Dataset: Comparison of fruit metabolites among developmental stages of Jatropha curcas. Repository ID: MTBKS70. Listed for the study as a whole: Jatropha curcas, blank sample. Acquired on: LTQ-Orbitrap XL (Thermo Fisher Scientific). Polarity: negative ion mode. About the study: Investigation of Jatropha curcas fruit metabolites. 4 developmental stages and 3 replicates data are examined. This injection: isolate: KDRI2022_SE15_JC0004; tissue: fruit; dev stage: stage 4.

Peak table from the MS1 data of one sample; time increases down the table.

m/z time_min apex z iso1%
651.066 21.96 2.0e5 1 30
477.102 21.96 1.4e5 - -
311.055 21.96 1.3e5 - -
1200.712 21.96 1.3e5 - -
1155.161 21.98 2.6e5 2 109
393.045 21.98 2.0e5 2 57
722.187 21.98 1.4e5 2 89
384.040 21.98 1.3e5 2 41
468.045 21.98 1.0e5 - -
854.373 21.98 9.6e4 - -
621.123 21.98 9.5e4 1 35
617.077 21.98 8.8e4 - -
944.083 21.98 8.4e4 2 97
1371.214 21.98 8.4e4 - -
487.039 22.01 4.7e5 2 50
579.035 22.01 3.5e5 2 55
580.033 22.01 2.4e5 2 47
769.087 22.01 2.2e5 1 38
1113.662 22.01 1.4e5 2 103
1019.394 22.01 1.1e5 2 121
500.548 22.01 1.0e5 - -
1288.216 22.01 1.0e5 - -
776.248 22.01 9.7e4 2 58
818.160 22.01 9.4e4 - -
975.085 22.01 9.3e4 - -
505.264 22.01 9.2e4 - -
1056.126 22.01 9.2e4 - -
469.063 22.01 9.0e4 - -
937.595 22.01 8.5e4 2 96
1162.653 22.01 8.3e4 - -
939.073 22.01 7.7e4 - -
469.073 22.01 7.5e4 - -
447.056 22.01 7.4e4 - -
586.069 22.04 5.6e5 2 51
559.035 22.04 2.4e5 1 23
946.097 22.04 1.8e5 2 75
953.590 22.04 1.6e5 - -
295.118 22.04 1.0e5 - -
935.077 22.06 4.3e5 1 45
597.217 22.06 4.2e5 1 26
458.029 22.06 2.3e5 2 63
453.037 22.06 1.8e5 1 34
166.998 22.06 1.6e5 - -
650.595 22.06 1.1e5 2 63
1011.093 22.06 1.0e5 - -
1174.149 22.06 8.3e4 1 61
509.222 22.09 1.8e5 - -
494.028 22.09 1.4e5 - -
319.093 22.09 1.3e5 - -
586.024 22.09 1.2e5 2 53
581.186 22.09 8.0e4 - -
1101.066 22.09 7.5e4 1 49
443.286 22.12 2.6e5 - -
989.064 22.12 1.9e5 1 48
559.537 22.12 1.4e5 2 39
673.175 22.12 9.4e4 - -
953.120 22.12 9.3e4 - -
521.258 22.12 9.0e4 - -
683.254 22.14 6.9e5 1 37
569.222 22.14 3.1e5 1 31
101.024 22.14 2.4e5 - -
692.092 22.14 1.5e5 2 45
431.087 22.14 1.1e5 - -
559.274 22.14 9.6e4 - -
547.238 22.14 8.9e4 - -
870.368 22.14 8.7e4 - -
1120.081 22.14 7.8e4 - -
863.201 22.17 4.5e5 1 61
363.129 22.17 3.8e5 1 20
311.055 22.17 3.0e5 - -
494.093 22.17 2.5e5 - -
615.228 22.17 1.7e5 - -
341.066 22.17 1.3e5 - -
1169.140 22.17 1.3e5 2 131
765.296 22.17 9.8e4 - -
1385.192 22.17 9.3e4 - -
521.092 22.17 7.4e4 - -
780.206 22.20 5.7e5 1 39
1173.145 22.20 1.8e5 - -
1302.196 22.20 1.0e5 1 56
499.084 22.20 9.2e4 - -
305.030 22.23 3.0e5 - -
441.196 22.23 1.9e5 - -
1119.077 22.23 1.2e5 - -
991.060 22.23 7.5e4 - -
981.082 22.28 5.2e5 1 47
671.254 22.28 2.2e5 - -
963.071 22.28 1.2e5 1 59
537.196 22.28 8.7e4 - -
113.024 22.31 2.0e5 - -
490.037 22.31 1.0e5 2 56
1027.088 22.31 8.4e4 - -
543.040 22.34 2.5e5 2 55
433.170 22.34 1.8e5 - -
552.045 22.34 1.2e5 - -
199.111 22.34 7.5e4 - -
527.212 22.37 1.9e5 - -
384.108 22.37 1.4e5 1 34
407.191 22.37 8.5e4 - -
453.196 22.40 4.3e5 1 21
508.192 22.40 2.2e5 - -
208.063 22.40 1.7e5 - -
657.344 22.40 1.5e5 - -
407.155 22.40 1.1e5 - -
319.082 22.40 8.3e4 - -
473.165 22.40 7.8e4 - -
667.280 22.43 4.4e5 1 31
451.181 22.43 1.6e5 - -
599.180 22.46 1.6e5 - -
271.067 22.46 1.0e5 - -
584.053 22.46 1.0e5 2 68
321.097 22.46 8.7e4 - -
703.186 22.46 8.5e4 - -
699.217 22.46 7.8e4 - -
206.082 22.49 7.3e5 1 16
1015.124 22.49 4.6e5 1 53
250.071 22.49 3.3e5 - -
571.070 22.49 1.7e5 - -
667.061 22.49 1.1e5 - -
510.087 22.49 1.0e5 - -
493.097 22.52 6.8e5 1 26
266.964 22.52 5.0e5 - -
413.144 22.52 3.2e5 1 27
193.035 22.52 2.4e5 - -
194.988 22.52 1.5e5 - -
796.200 22.52 1.5e5 1 52
483.068 22.52 1.4e5 1 19
493.227 22.52 1.1e5 - -
268.961 22.52 9.0e4 - -
649.364 22.52 9.0e4 - -
350.109 22.52 7.6e4 - -
463.087 22.55 1.5e5 - -
435.128 22.55 1.5e5 - -
288.998 22.55 1.4e5 - -
349.019 22.55 1.2e5 - -
429.175 22.55 7.6e4 - -
1169.114 22.55 7.4e4 1 45
734.258 22.58 1.4e5 1 49
421.126 22.58 1.3e5 - -
605.117 22.58 7.7e4 - -
623.160 22.61 6.4e5 1 24
483.048 22.61 2.5e5 2 29
673.175 22.61 1.2e5 - -
588.044 22.61 9.6e4 1 46
438.964 22.64 1.7e5 - -
835.080 22.67 7.6e4 - -
507.058 22.70 2.7e5 - -
498.053 22.70 1.1e5 - -
665.243 22.70 8.7e4 - -
209.055 22.70 7.9e4 - -
603.097 22.73 3.4e5 1 26
477.058 22.73 3.3e5 1 24
790.190 22.73 3.0e5 1 32
441.196 22.73 2.9e5 - -
504.077 22.73 1.7e5 1 22
661.050 22.73 1.5e5 - -
480.024 22.73 1.2e5 - -
715.259 22.73 1.0e5 1 44
811.212 22.73 9.0e4 - -
663.047 22.73 8.7e4 - -
199.113 22.73 8.2e4 - -
475.032 22.73 7.5e4 - -
489.029 22.76 5.8e5 2 66
728.254 22.76 1.6e5 1 39
379.175 22.76 1.2e5 - -
575.117 22.76 1.1e5 - -
507.560 22.79 1.2e5 2 58
840.190 22.79 8.9e4 - -
1365.597 22.81 3.4e5 1 65
740.108 22.81 2.7e5 1 22
705.297 22.81 2.5e5 2 90
593.149 22.81 1.0e5 - -
173.082 22.81 8.5e4 - -
1027.087 22.81 7.5e4 - -
461.108 22.84 2.3e5 - -
567.170 22.87 7.0e5 1 28
549.254 22.87 5.2e5 1 32
552.045 22.93 1.2e5 - -
393.009 22.96 2.1e5 - -
728.254 22.96 1.1e5 - -
471.105 22.96 8.4e4 - -
521.201 22.99 5.4e5 1 26
870.310 22.99 2.7e5 1 42
319.093 22.99 2.4e5 - -
491.191 22.99 2.2e5 - -
741.170 22.99 1.9e5 - -
1105.098 22.99 1.6e5 1 65
315.087 22.99 1.3e5 - -
1091.119 22.99 1.3e5 1 58
784.237 22.99 1.1e5 - -
584.196 22.99 9.1e4 - -
1011.092 23.02 3.8e5 1 42
557.178 23.02 2.4e5 1 29
1075.108 23.02 1.3e5 1 48
581.186 23.02 1.3e5 - -
823.207 23.02 1.2e5 - -
737.133 23.02 9.3e4 - -
579.264 23.05 2.5e5 1 23
697.154 23.05 2.2e5 - -
628.186 23.05 1.5e5 - -
